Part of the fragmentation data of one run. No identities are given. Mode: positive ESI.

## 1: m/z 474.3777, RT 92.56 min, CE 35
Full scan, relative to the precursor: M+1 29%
236.2157,109
456.4792,1000

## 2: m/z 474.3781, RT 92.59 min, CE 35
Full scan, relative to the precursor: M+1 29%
236.1640,97
456.4784,1000

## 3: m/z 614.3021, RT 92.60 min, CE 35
224.9129,109
282.7562,119
351.1562,115
355.2664,131
358.0751,105
369.3257,114
383.4639,100
441.3566,162
447.9062,105
462.5081,150
481.4009,121
482.7026,104
483.4362,184
530.3482,167
539.4088,129
541.2684,113
543.6808,115
550.1939,148
551.2035,180
553.5259,236
555.7055,177
567.3941,225
568.3798,105
577.7962,203
582.2689,135
595.4913,716
596.4141,1000
597.2050,130

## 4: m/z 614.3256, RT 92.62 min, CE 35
277.2433,81
315.3402,63
333.2877,107
358.3047,83
363.3632,65
381.1714,102
393.3391,69
426.2681,67
439.3303,66
441.4071,76
483.5093,169
525.4967,95
529.1174,68
530.5899,114
539.5771,69
549.4213,82
554.5323,63
567.6548,215
568.3659,148
569.4280,86
570.7761,74
579.2473,129
581.4778,81
582.7891,92
586.6237,72
595.4875,547
596.5781,1000
604.6178,71

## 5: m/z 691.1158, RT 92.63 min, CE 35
332.3318,165
363.3433,167
428.3091,141
462.4992,130
485.3672,141
489.2985,160
500.3937,137
503.2020,111
515.4495,179
529.3781,124
536.5040,172
537.4490,131
549.6277,140
603.3474,132
617.4835,136
629.5916,105
630.6017,189
631.6574,262
633.3945,388
638.3256,108
645.8259,187
646.6721,250
654.7899,226
655.4644,247
663.5806,129
672.0076,214
672.7043,1000
673.6557,712

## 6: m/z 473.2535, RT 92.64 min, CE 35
193.0795,244
201.1608,156
227.1344,275
231.2128,155
245.1929,172
269.0438,139
279.2879,146
281.0663,145
286.2787,144
296.2381,367
297.3145,190
311.3201,302
313.2555,168
314.2283,182
315.1971,214
325.2986,155
328.8002,162
339.2724,243
347.2195,161
353.2643,168
363.4452,155
381.4598,227
395.2433,149
399.3510,148
427.4978,140
441.3625,147
454.6674,341
455.3726,1000

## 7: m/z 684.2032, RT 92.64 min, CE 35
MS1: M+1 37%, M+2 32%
221.1003,56
266.9867,53
284.9745,68
325.1064,147
341.0321,539
355.2297,268
358.3507,46
379.1703,49
381.1178,56
383.4020,59
395.1910,46
415.0779,49
429.1323,1000
456.2334,49
514.4084,54
567.4783,63
569.5587,55
571.5750,59
577.3796,57
581.7874,78
610.0512,85
623.4070,211
637.3369,53
638.4792,51
640.4768,47
647.4927,51
665.5261,324
666.5151,233

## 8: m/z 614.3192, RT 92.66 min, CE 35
255.0201,116
294.8030,196
323.3077,138
339.2163,145
365.3236,94
367.2004,94
379.4521,100
409.3013,114
410.4189,103
415.2602,102
423.4373,152
478.4232,182
483.3656,132
484.4523,108
510.8890,111
530.6598,193
539.3420,140
540.9384,98
545.4047,96
547.3173,95
553.4771,190
554.3735,124
555.4891,155
567.4288,107
578.2134,187
595.5238,873
596.5001,1000
597.6130,259

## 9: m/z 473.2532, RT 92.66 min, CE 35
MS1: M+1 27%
193.1854,467
197.0882,278
203.1645,467
211.0470,285
226.1763,351
243.0233,280
245.1783,308
247.2326,333
267.1507,258
273.2218,628
283.1902,274
287.2640,285
296.0624,616
297.3018,351
311.2946,576
314.2571,481
320.9492,279
325.3363,320
339.3397,271
340.3268,506
353.3093,456
363.2887,291
381.2329,518
385.2195,367
409.1826,518
437.3045,514
454.3943,624
455.4322,1000

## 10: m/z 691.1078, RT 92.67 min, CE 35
298.9630,67
366.2628,88
401.4891,67
422.3181,82
460.6532,87
466.8867,103
498.2079,71
501.3582,86
503.1852,84
507.7402,94
531.8323,80
536.8461,78
542.7933,99
550.7368,83
584.8068,92
587.1181,140
588.0764,86
589.4660,70
616.5677,84
617.4580,194
628.4695,150
631.4487,135
633.4142,168
646.4453,268
647.5342,122
672.5591,1000
673.6723,392
675.2670,103

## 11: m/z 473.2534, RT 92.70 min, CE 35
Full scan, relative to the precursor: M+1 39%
159.1073,225
165.1883,235
193.1470,458
199.1241,247
203.1190,336
217.1831,423
226.1457,277
227.2349,301
245.1253,510
247.1519,324
248.2652,242
269.1911,301
273.0566,317
286.2549,305
287.2682,214
296.2634,469
297.1888,285
311.2177,429
314.2087,263
315.3290,360
339.2495,406
340.2893,377
353.3702,257
363.3962,236
367.2849,214
381.4155,421
454.3193,379
455.3549,1000

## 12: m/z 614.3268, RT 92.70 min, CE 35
221.2110,133
311.1473,113
337.2191,105
383.1724,132
409.2316,107
423.3824,104
453.3979,111
483.4294,133
489.5236,106
503.5392,129
530.4803,133
540.4310,127
553.5302,426
554.4141,176
555.5159,144
556.4433,173
565.3995,108
567.6420,262
568.3739,211
569.3762,235
577.2781,189
578.4903,236
581.5814,105
582.7836,98
585.0698,121
595.4073,635
596.4182,1000
597.2561,458

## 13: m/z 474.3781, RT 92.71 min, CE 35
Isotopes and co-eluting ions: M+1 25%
236.1469,109
237.2155,26
456.4860,1000
457.4500,628

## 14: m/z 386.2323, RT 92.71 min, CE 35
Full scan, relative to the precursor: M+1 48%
218.1948,59
242.2551,26
258.2458,78
284.2315,1000
298.2859,31
302.3629,64
308.3602,26
326.2867,583
344.2900,417
368.3835,46

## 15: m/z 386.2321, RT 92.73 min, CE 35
216.2438,93
218.2123,65
242.1049,28
258.2462,66
284.1981,1000
302.2556,85
326.2592,573
344.3027,454
368.3469,41

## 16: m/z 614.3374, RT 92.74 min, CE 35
253.2349,147
279.2445,120
282.3038,110
283.2539,112
325.3986,189
351.3985,112
423.4026,153
441.4576,141
465.3795,143
481.2740,314
484.3947,139
516.6065,111
531.0448,156
539.1751,121
540.2835,104
553.2293,156
554.5415,144
555.6053,228
556.4707,183
557.3788,137
567.4356,227
568.6168,133
569.3929,126
572.6934,109
581.7408,134
595.5067,1000
596.4516,944
597.1281,205

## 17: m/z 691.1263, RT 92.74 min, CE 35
288.2645,110
349.0225,115
365.1685,88
377.4449,128
415.4454,147
489.5431,90
502.4037,141
510.1190,108
520.4272,184
527.3303,95
556.1273,88
560.6995,97
561.5466,97
576.1705,88
584.7957,152
587.9125,120
612.4191,109
614.4480,102
626.4045,115
629.2442,100
630.0450,141
631.4874,173
632.4715,137
645.5524,171
654.3973,94
659.5021,93
672.4662,1000
673.4667,739

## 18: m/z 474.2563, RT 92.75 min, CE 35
191.1005,21
193.1861,30
236.1989,114
245.1482,25
273.1443,22
286.2502,29
296.2412,26
297.1965,23
314.2225,29
315.3113,31
339.2544,24
340.2851,32
381.2220,22
455.4343,21
456.4575,1000

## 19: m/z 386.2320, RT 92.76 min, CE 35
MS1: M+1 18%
216.2296,96
218.1677,71
242.1887,30
258.2382,96
284.2257,1000
302.3507,71
326.3001,625
344.3247,476
368.2784,47

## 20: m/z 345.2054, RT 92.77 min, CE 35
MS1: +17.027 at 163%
169.2185,24
187.1192,44
201.1902,21
205.0835,22
216.1686,104
217.2462,62
218.2171,79
219.1848,48
242.1561,62
243.2808,158
247.1507,253
249.2124,29
257.2005,54
261.3055,137
271.1202,25
275.2778,29
284.3049,698
285.3127,388
303.2673,1000
309.3095,183
317.2734,26
327.2719,267

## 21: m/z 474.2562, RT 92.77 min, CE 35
193.0676,39
203.1830,22
217.1816,27
227.2161,27
236.1445,110
245.1559,39
247.1078,27
248.2679,21
269.2060,25
273.1871,25
286.2105,34
287.2811,26
296.3021,36
297.3189,32
311.2700,27
314.2750,33
315.3085,29
339.2973,32
340.2415,42
363.2873,22
367.2930,22
381.3385,28
456.4714,1000

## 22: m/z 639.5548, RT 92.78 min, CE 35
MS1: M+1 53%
205.1069,59
369.3409,75
371.3792,157
373.3911,75
387.3324,274
389.3204,692
396.3589,68
405.0082,88
407.0341,512
435.3091,69
443.3459,64
447.2614,89
463.3146,58
469.4288,74
493.5161,60
551.5863,83
565.3665,190
579.4321,109
581.2655,67
592.5198,60
593.3652,57
595.5090,63
607.4284,85
611.7121,193
615.7056,64
620.8729,551
621.5623,1000
622.5130,99

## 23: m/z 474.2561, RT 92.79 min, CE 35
193.1725,37
236.2051,125
245.1205,26
269.3346,27
273.2283,22
287.2716,25
296.2463,23
297.1829,26
314.2623,28
315.2590,33
340.2988,31
456.4752,1000

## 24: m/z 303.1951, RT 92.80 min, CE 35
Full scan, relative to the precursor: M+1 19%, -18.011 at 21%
111.0065,195
145.0815,36
148.9536,37
152.9673,336
159.0955,32
161.0076,30
163.1029,32
165.1053,30
173.1195,57
177.0903,40
179.0284,110
187.1990,47
189.1514,34
191.1452,178
201.2003,50
205.0854,149
215.1838,48
217.2014,32
219.1076,102
233.1958,44
243.2385,258
257.2880,76
259.2204,42
261.1983,1000
267.2365,31
275.2338,256
284.2530,91
285.2070,433

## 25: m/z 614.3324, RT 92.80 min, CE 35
266.1879,80
281.2389,180
297.1617,92
338.3274,74
351.0126,160
353.2247,81
384.3354,120
385.2915,83
409.4892,103
447.4595,75
457.4471,88
476.6877,82
484.3641,159
501.2373,75
553.5211,143
555.6803,86
557.4200,79
567.2593,123
568.1304,339
569.7718,116
571.5433,157
572.7148,79
577.5488,120
582.4174,91
585.3600,83
595.3925,640
596.4562,1000
597.3983,267

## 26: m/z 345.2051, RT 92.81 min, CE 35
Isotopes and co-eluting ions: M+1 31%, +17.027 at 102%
169.0402,33
172.9277,32
177.1614,21
187.1630,39
197.0880,26
200.2022,21
201.1783,29
207.0950,21
215.0401,35
216.1640,143
217.1465,51
218.1810,116
219.2056,50
225.1281,21
242.1965,104
243.1434,224
247.1829,312
256.1161,27
257.2664,33
271.2265,22
284.2300,919
285.2822,502
299.2485,24
303.2281,1000
309.1805,170
317.2998,32
327.2266,210
328.2495,32

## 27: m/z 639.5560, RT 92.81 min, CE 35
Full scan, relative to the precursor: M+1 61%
204.9829,88
307.1451,66
337.2122,95
341.1285,82
359.2699,61
369.3257,68
371.2953,121
375.0428,71
387.1796,273
388.7061,101
389.4310,730
396.2173,161
397.3918,129
406.9779,391
428.8008,70
486.8438,59
497.5602,58
507.4355,72
508.4158,61
517.3205,86
527.4501,80
579.2693,104
593.4149,145
607.2991,88
611.5887,267
620.6189,309
621.5870,1000
622.5715,153

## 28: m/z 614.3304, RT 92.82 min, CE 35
275.1128,82
307.2824,84
337.1130,77
353.7640,74
356.1287,87
381.3019,157
399.1670,94
409.1995,99
433.2982,119
441.1686,132
525.5164,88
527.1717,122
539.4521,139
545.5626,114
553.3368,181
555.2627,84
564.4346,77
567.6627,132
568.6021,105
569.5285,173
572.6983,82
577.8184,101
582.5609,108
586.3763,87
595.3475,500
596.4459,1000
597.3564,205
604.6093,74

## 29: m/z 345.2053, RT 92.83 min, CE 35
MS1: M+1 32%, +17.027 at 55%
110.9438,25
141.0141,29
145.1517,27
155.0338,27
169.0674,64
183.0578,41
187.0928,63
191.2158,38
201.2092,26
205.1118,32
213.1692,38
216.1222,136
217.2465,94
218.1705,106
233.0669,25
243.2505,275
247.1312,354
257.3246,38
259.1802,28
261.1262,156
271.1051,49
284.2160,868
285.3124,535
302.6829,355
303.3027,1000
309.2236,196
317.3261,32
327.2534,426

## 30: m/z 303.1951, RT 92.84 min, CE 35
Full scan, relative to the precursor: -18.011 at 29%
111.0263,162
147.0190,28
149.0553,45
153.0416,299
158.9632,42
163.0693,40
165.1284,32
173.0448,42
175.1834,31
177.0948,57
179.1023,118
187.0926,36
191.0942,152
201.1004,50
203.1203,40
205.1876,131
215.2304,65
217.2151,44
219.2387,108
233.2155,51
243.2709,253
257.2387,47
259.2697,32
261.2191,1000
267.2703,32
275.2300,206
284.1810,112
285.2064,412

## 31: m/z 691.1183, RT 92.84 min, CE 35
260.0342,125
333.2034,158
367.4035,129
377.2640,169
391.2979,241
469.3605,163
487.3129,181
505.4870,179
519.4263,182
545.4411,141
561.4743,150
562.1669,135
575.6653,145
586.7465,207
589.7964,292
601.5977,285
603.6301,173
615.8870,162
630.4033,223
645.2150,208
646.6212,136
647.4717,135
655.4243,126
659.5485,131
661.3610,228
672.5693,801
673.5280,1000
681.4890,292

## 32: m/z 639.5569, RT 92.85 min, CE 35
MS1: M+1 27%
205.0982,87
267.3092,53
369.4385,74
371.3164,69
387.3386,264
389.4207,547
393.3329,73
396.4260,80
398.0961,131
407.2038,307
419.2590,64
423.3518,83
425.4736,58
433.5038,68
453.3803,124
475.3762,55
489.3476,54
493.4972,122
509.4839,133
565.5168,67
579.4382,128
581.5112,83
607.0480,65
607.7613,88
611.7476,206
620.6447,365
621.5179,1000
622.4039,109

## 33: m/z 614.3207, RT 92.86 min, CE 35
285.1893,110
291.2355,101
325.2430,143
341.3123,105
359.1444,116
409.3893,144
415.1315,176
423.0853,117
441.2538,255
444.1480,100
477.4164,111
481.2014,159
483.3760,221
485.5641,113
499.9014,111
530.3375,168
551.4296,146
553.3064,252
555.4576,130
567.5049,276
568.3859,144
578.1069,258
579.4683,136
582.4444,108
583.4844,135
595.5615,840
596.5190,1000
597.6048,137

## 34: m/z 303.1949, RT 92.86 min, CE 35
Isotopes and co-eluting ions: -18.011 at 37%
111.0188,153
145.1198,32
152.9834,356
159.0938,37
161.0204,37
162.9442,43
165.1398,37
173.1217,43
177.0815,36
179.1392,112
187.0970,50
189.1122,34
191.0658,219
201.1139,48
205.2262,122
215.1353,80
219.2073,127
233.1347,54
243.1283,265
257.1591,67
259.1623,46
261.2896,1000
267.2477,35
274.2252,30
275.1905,252
279.0820,31
284.2198,111
285.1920,508

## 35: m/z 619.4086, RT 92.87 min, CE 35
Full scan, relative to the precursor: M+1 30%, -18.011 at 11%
288.1824,136
289.2789,86
391.2144,65
403.4711,74
409.3468,490
410.3315,280
411.4129,130
423.2812,77
424.6577,155
425.3781,904
431.4282,134
448.2885,98
455.3885,70
466.4731,71
473.1923,228
489.4259,107
518.6717,79
521.5726,126
531.3923,69
544.7514,73
559.6488,147
561.4562,78
575.0895,75
583.6456,92
587.4846,224
591.2012,84
600.5822,644
601.5660,1000

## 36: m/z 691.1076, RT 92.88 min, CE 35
256.9547,139
329.2336,145
419.4484,147
430.8137,117
438.0589,120
492.9248,132
498.2112,135
502.5616,132
519.3022,126
520.5483,123
533.5920,153
547.4765,119
571.5645,243
575.6638,135
577.4581,132
578.2962,154
587.4996,163
588.7097,124
589.4124,117
601.3861,234
629.5980,285
633.4135,181
644.4727,347
645.7552,130
646.6908,154
656.3564,157
672.5804,889
673.5447,1000

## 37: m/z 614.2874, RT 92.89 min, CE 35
233.1780,86
277.1571,118
279.2752,127
356.2307,139
357.2715,182
358.1481,110
365.2244,94
409.3719,113
423.5090,97
455.4594,167
483.5581,222
484.5359,103
497.3304,106
500.3313,93
509.5681,104
514.3144,104
526.2462,109
531.9012,169
553.5400,139
555.5202,142
564.9139,168
567.7016,133
568.7256,120
569.6282,113
578.1909,185
595.3310,739
596.3491,1000
597.4608,271

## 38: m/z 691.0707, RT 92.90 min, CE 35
319.7962,106
393.1694,96
432.9589,151
439.4524,99
476.1744,85
544.2777,131
545.5706,189
560.5146,107
565.8887,215
570.3921,88
588.3561,262
603.6092,102
611.4857,85
612.5335,145
617.4439,125
630.1231,237
631.5798,159
633.6336,169
640.8462,204
644.6451,110
645.5883,122
646.9927,176
649.5868,139
654.8087,155
659.6637,157
662.4142,97
672.6385,1000
673.4611,868

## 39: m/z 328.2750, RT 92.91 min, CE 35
95.0934,34
109.0248,34
111.1190,61
123.1320,27
128.9752,99
131.0354,42
142.9967,59
145.0791,25
155.0885,53
169.0377,48
171.1014,23
199.1329,42
213.0807,89
214.2205,53
227.1056,67
228.2038,34
243.0931,67
249.1683,90
250.1479,63
254.2236,25
281.2847,35
282.2973,69
291.2574,63
292.2979,54
299.2577,48
300.3331,29
309.2494,852
310.2629,1000

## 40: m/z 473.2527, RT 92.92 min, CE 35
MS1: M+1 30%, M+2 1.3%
193.1598,22
227.1457,21
231.2043,21
236.1143,121
237.1833,24
246.2204,23
287.2583,25
297.2144,30
298.1627,20
315.2227,22
316.3246,23
340.3448,22
341.2523,33
382.3428,22
456.4920,1000
457.5028,297

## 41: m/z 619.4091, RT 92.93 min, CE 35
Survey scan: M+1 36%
288.3285,67
409.3358,747
410.4020,862
411.3889,167
423.4478,65
424.3410,88
425.3403,1000
429.1934,53
465.8002,71
473.3947,160
475.1559,69
477.2737,59
489.2026,58
501.5817,78
519.6115,63
521.5080,69
545.5671,57
558.5295,68
559.5585,83
561.6348,120
573.4694,74
575.6782,59
583.4739,145
586.5925,64
587.3469,136
600.5483,485
601.4174,985
602.4592,73

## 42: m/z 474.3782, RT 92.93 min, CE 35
193.0779,38
194.1377,24
217.0684,25
227.1786,26
236.2370,113
245.1593,32
246.1787,25
247.1385,25
248.2429,23
273.1588,28
274.1621,30
286.2036,25
287.2253,36
296.3657,32
297.3078,51
298.2621,26
312.1859,27
314.2806,25
315.2725,47
316.3206,21
340.3037,49
341.2798,42
350.3177,23
354.2767,22
364.2426,26
369.2849,27
382.4082,31
456.4628,1000

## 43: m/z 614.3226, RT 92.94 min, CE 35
263.2151,128
311.2593,169
357.1726,253
373.3033,117
381.2983,178
409.2335,218
426.1561,118
445.2982,134
453.3497,116
484.5630,151
486.2983,145
497.6631,168
507.3784,119
509.5728,132
525.2637,112
527.8079,210
530.6857,156
552.5579,116
553.5958,122
555.4562,146
565.6323,135
567.6496,122
568.4367,123
572.3951,190
582.8250,215
595.6731,796
596.5607,1000
597.4167,197

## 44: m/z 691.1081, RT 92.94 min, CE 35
295.2373,87
319.1435,100
406.3204,91
464.6892,125
477.4618,161
486.4198,94
514.0721,111
519.2883,177
522.7629,92
551.2879,115
574.8624,87
591.2216,143
592.2267,97
629.0699,234
630.2582,183
631.5479,197
633.4536,246
643.9371,124
645.5093,99
646.4579,213
652.8103,91
654.4788,123
655.4440,134
656.1695,103
658.3848,113
659.1205,91
672.6089,1000
673.4575,483

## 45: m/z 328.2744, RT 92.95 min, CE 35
95.0799,29
97.1259,41
111.0024,35
117.0485,29
128.9969,82
130.9513,24
140.9583,30
142.8668,75
155.0368,45
157.1038,35
169.1101,24
185.0267,36
213.1822,61
214.1667,35
227.1717,60
228.1918,30
243.1605,58
244.0269,30
249.1909,85
250.2306,70
267.1664,33
281.1906,41
282.3315,45
291.2624,53
292.2857,37
299.2134,37
309.2531,798
310.2906,1000

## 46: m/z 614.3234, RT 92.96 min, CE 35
237.1350,207
240.8034,168
267.7762,150
296.2850,166
309.3217,135
357.1454,190
365.2897,221
379.2827,139
409.2022,176
415.3235,169
426.4550,154
443.4911,142
481.4539,135
484.4718,129
485.4155,138
539.6630,217
553.3743,152
556.8618,170
567.2672,140
568.6622,228
578.6102,192
579.7762,129
581.3678,216
586.1229,147
590.3965,160
595.5168,1000
596.4772,696
597.4317,306

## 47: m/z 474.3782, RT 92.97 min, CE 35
193.1296,46
227.1982,32
228.1790,35
236.2089,106
244.1562,30
245.1561,27
246.2137,41
248.2003,29
269.2146,28
270.2842,29
274.2222,36
287.2191,48
288.2502,28
296.2331,34
297.2225,57
298.3113,45
312.3010,42
314.3926,31
315.2541,33
316.3177,38
340.3000,50
341.2855,40
354.3635,28
364.3310,29
368.3983,35
382.4163,38
396.3872,28
456.4950,1000

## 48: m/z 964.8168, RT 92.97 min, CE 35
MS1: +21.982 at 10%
287.3246,206
473.3686,438
496.7593,133
538.5399,206
539.4162,181
541.6176,230
592.2906,181
608.4920,135
613.4228,186
627.4869,239
637.4190,214
639.5695,215
654.5996,174
658.6207,152
673.9652,181
707.1310,427
720.4955,308
755.5115,192
818.1928,181
861.4478,234
874.3308,137
890.7332,139
918.6943,242
920.7759,205
928.0977,212
929.4302,454
946.3841,1000
948.1459,238

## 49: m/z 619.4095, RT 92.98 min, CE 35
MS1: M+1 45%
265.0166,47
381.3429,45
389.4369,46
409.3279,310
410.3906,164
411.3488,159
425.2809,1000
426.3892,311
447.3597,50
463.5085,44
473.4023,134
475.5001,48
491.7017,43
522.5406,45
531.5341,57
559.4719,88
560.4910,39
561.5533,54
562.6771,46
567.5581,45
574.4415,43
576.4586,368
583.5303,51
587.6951,91
588.5646,49
601.4598,732
602.5007,450
603.4958,53

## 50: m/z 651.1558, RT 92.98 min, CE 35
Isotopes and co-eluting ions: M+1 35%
271.1475,1000
403.2827,31
409.2310,29
433.2181,44
463.6886,22
475.2493,55
509.6871,85
519.1979,661
565.3057,53
590.6852,26
619.5510,30
632.4647,166
633.5389,98

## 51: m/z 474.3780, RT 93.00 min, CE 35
165.0930,37
193.0753,57
227.2251,57
236.1826,103
245.1045,38
246.1601,43
248.1904,34
270.2720,34
273.1690,34
274.2391,36
286.1487,33
287.3035,49
296.1091,40
297.2885,77
298.2965,36
312.2413,38
314.3656,43
315.2615,67
316.2939,49
326.3258,33
340.2498,59
341.2954,66
354.3610,37
364.3394,39
368.3610,52
382.3672,49
411.3961,37
456.4716,1000

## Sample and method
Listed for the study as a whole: Petroselinum crispum, blank sample
MS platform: LTQ-FT (Thermo Fisher Scientific)
Run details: treatment: cultivation shelf grown; organism: Petroselinum crispum; tissue: root
Project: LC-MS analysis of parsley
